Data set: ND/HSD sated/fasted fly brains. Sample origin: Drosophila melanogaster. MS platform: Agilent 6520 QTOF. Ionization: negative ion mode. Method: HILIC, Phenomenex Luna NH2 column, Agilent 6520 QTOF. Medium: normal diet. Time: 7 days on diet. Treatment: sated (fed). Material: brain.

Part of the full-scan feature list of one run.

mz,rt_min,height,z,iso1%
285.102,32.40,1.2e3,-,-
691.975,32.40,9.6e2,-,-
579.815,32.40,8.4e2,-,-
434.971,32.40,7.7e2,-,-
233.924,32.42,1.7e3,-,-
270.884,32.42,1.3e3,-,-
115.077,32.42,1.1e3,-,-
536.803,32.42,9.4e2,-,-
285.045,32.42,8.3e2,-,-
358.875,32.47,9.0e2,-,-
171.139,32.52,1.6e3,-,-
374.853,32.52,7.5e2,-,-
370.868,32.53,1.3e3,-,-
293.891,32.53,1.1e3,-,-
318.889,32.53,1.0e3,-,-
552.816,32.53,9.5e2,-,-
577.819,32.53,7.2e2,-,-
194.936,32.55,1.7e3,-,-
458.832,32.55,1.1e3,-,-
285.045,32.55,1.0e3,-,-
293.888,32.55,9.9e2,-,-
380.903,32.55,9.3e2,-,-
415.875,32.55,8.5e2,-,-
138.940,32.55,7.7e2,-,-
209.068,32.55,7.6e2,-,-
473.844,32.57,2.2e3,-,-
312.906,32.57,1.4e3,-,-
1015.980,32.57,9.4e2,-,-
330.915,32.57,8.0e2,-,-
354.856,32.57,7.8e2,-,-
209.933,32.57,7.3e2,-,-
283.264,32.58,1.4e3,-,-
257.926,32.58,1.2e3,-,-
274.881,32.58,1.1e3,-,-
212.914,32.58,9.1e2,-,-
1030.013,32.58,9.0e2,-,-
186.974,32.58,8.9e2,-,-
287.912,32.58,6.6e2,-,-
173.077,32.60,7.1e2,-,-
310.901,32.62,2.1e3,-,-
233.044,32.62,1.2e3,-,-
253.022,32.62,1.0e3,-,-
536.808,32.62,1.0e3,1,37
227.202,32.62,9.0e2,-,-
205.160,32.62,7.1e2,-,-
356.995,32.63,9.9e2,-,-
152.932,32.63,8.4e2,-,-
968.995,32.63,6.9e2,-,-
257.924,32.65,1.2e3,-,-
259.921,32.65,1.1e3,-,-
176.930,32.65,8.5e2,-,-
253.018,32.65,7.8e2,-,-
199.170,32.65,7.5e2,-,-
287.915,32.65,7.2e2,-,-
455.836,32.65,6.7e2,-,-
208.070,32.67,1.7e3,-,-
115.078,32.67,9.8e2,-,-
311.907,32.67,7.4e2,-,-
165.021,32.67,6.9e2,-,-
132.937,32.68,1.5e3,-,-
294.891,32.68,9.5e2,-,-
177.038,32.68,9.0e2,-,-
413.867,32.68,8.3e2,-,-
270.881,32.70,2.0e3,-,-
156.947,32.70,1.6e3,-,-
358.880,32.72,8.6e2,-,-
330.910,32.72,6.7e2,-,-
958.972,32.75,8.9e2,-,-
285.101,32.77,1.4e3,-,-
150.937,32.77,9.7e2,-,-
552.817,32.77,9.1e2,1,45
143.108,32.78,1.3e3,-,-
193.054,32.78,1.2e3,-,-
314.903,32.78,7.4e2,-,-
194.939,32.80,1.6e3,-,-
477.844,32.82,6.7e2,-,-
177.042,32.83,1.1e3,-,-
294.891,32.85,1.0e3,-,-
500.837,32.87,1.1e3,1,39
137.937,32.87,6.7e2,-,-
1031.980,32.88,6.9e2,-,-
196.904,32.88,6.7e2,-,-
380.903,32.90,8.4e2,-,-
234.923,32.92,1.5e3,-,-
233.048,32.92,9.9e2,-,-
150.936,32.92,9.4e2,-,-
430.836,32.92,7.2e2,-,-
536.805,32.93,9.2e2,1,53
1000.924,32.95,1.6e3,-,-
285.099,32.95,1.4e3,-,-
274.879,32.95,1.1e3,-,-
120.038,32.95,9.7e2,-,-
477.834,32.95,7.1e2,-,-
98.952,32.95,6.8e2,-,-
318.886,32.98,8.8e2,-,-
214.912,33.02,1.0e3,-,-
356.992,33.02,9.9e2,1,39
270.880,33.03,1.4e3,-,-
247.047,33.03,1.1e3,-,-
413.875,33.03,7.9e2,-,-
